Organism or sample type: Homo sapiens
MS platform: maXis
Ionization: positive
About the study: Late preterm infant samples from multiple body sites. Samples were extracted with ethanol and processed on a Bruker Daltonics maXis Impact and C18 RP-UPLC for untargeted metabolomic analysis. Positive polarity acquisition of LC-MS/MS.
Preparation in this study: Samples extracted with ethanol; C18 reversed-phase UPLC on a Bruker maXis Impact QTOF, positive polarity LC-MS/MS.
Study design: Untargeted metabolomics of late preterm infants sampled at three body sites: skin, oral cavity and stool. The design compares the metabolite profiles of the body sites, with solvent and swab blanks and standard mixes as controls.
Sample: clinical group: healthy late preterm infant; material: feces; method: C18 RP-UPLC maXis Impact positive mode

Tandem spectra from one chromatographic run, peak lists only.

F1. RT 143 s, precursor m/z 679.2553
337.1082 50
338.1108 9
365.1386 100
366.1431 24
367.1441 3

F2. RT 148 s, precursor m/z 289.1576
103.0532 11
105.0345 5
107.0718 9
109.0784 7
121.0646 62
122.0703 7
123.0908 10
134.0850 8
149.0584 6
151.0891 6
169.0983 100
171.1119 6
215.0197 5
289.1552 39

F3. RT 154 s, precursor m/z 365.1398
105.0322 13
121.0650 13
138.0556 13
153.0574 14
167.0672 6
185.0858 8
197.0116 6
215.0247 7
299.0897 7
319.1401 6
347.1701 30
348.1784 11
363.1654 40
365.1393 100

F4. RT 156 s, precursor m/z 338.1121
105.0357 10
120.0814 9
121.0651 100
122.0653 16
163.0792 15
183.0818 16
197.0131 10
201.1059 27
202.1120 17
219.1161 31
221.1331 18
290.1872 11
338.1111 46

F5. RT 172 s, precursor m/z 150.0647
77.0381 27
78.0397 2
95.0488 35
105.0349 100
106.0370 7
106.0668 3
135.0936 2
150.0643 4

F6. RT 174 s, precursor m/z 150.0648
77.0374 24
95.0491 22
96.0501 3
105.0353 100
106.0368 8

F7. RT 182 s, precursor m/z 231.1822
72.0810 4
82.0647 2
95.0858 6
110.0966 4
124.1127 4
128.1082 3
156.1770 8
164.1463 2
166.1616 38
167.1657 5
184.1725 100
185.1757 18

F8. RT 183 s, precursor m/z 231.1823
71.0728 4
72.0787 5
95.0852 5
100.1127 3
105.0354 3
121.0657 6
124.1136 3
156.1753 6
164.1456 3
166.1616 36
167.1646 5
184.1724 100
185.1762 13
215.0285 4

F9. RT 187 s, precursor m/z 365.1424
121.0646 19
147.1169 6
167.0721 8
181.1008 7
215.0291 6
217.0785 6
249.1160 6
349.2214 6
363.2266 8
365.1417 100

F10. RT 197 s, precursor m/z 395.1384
120.0844 9
121.0651 10
149.0626 5
158.0748 6
158.0986 10
162.0946 6
197.0157 6
199.0644 6
201.1290 9
233.0849 8
249.1186 5
347.1295 5
393.2190 8
395.1384 100

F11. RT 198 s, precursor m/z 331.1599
105.0342 29
106.0392 3
121.0668 5
137.0611 7
149.0621 100
150.0657 12
151.0785 4
167.0860 2
195.0848 3
211.1488 2
227.1103 3
253.0891 3
255.1053 3
285.1184 2

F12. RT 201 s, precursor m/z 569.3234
148.0067 1
149.0638 2
181.0494 1
249.1167 6
267.1628 14
268.1625 2
301.1353 3
323.1495 5
325.1663 3
325.2078 2
329.1309 4
337.1079 2
567.2667 2
569.3237 100
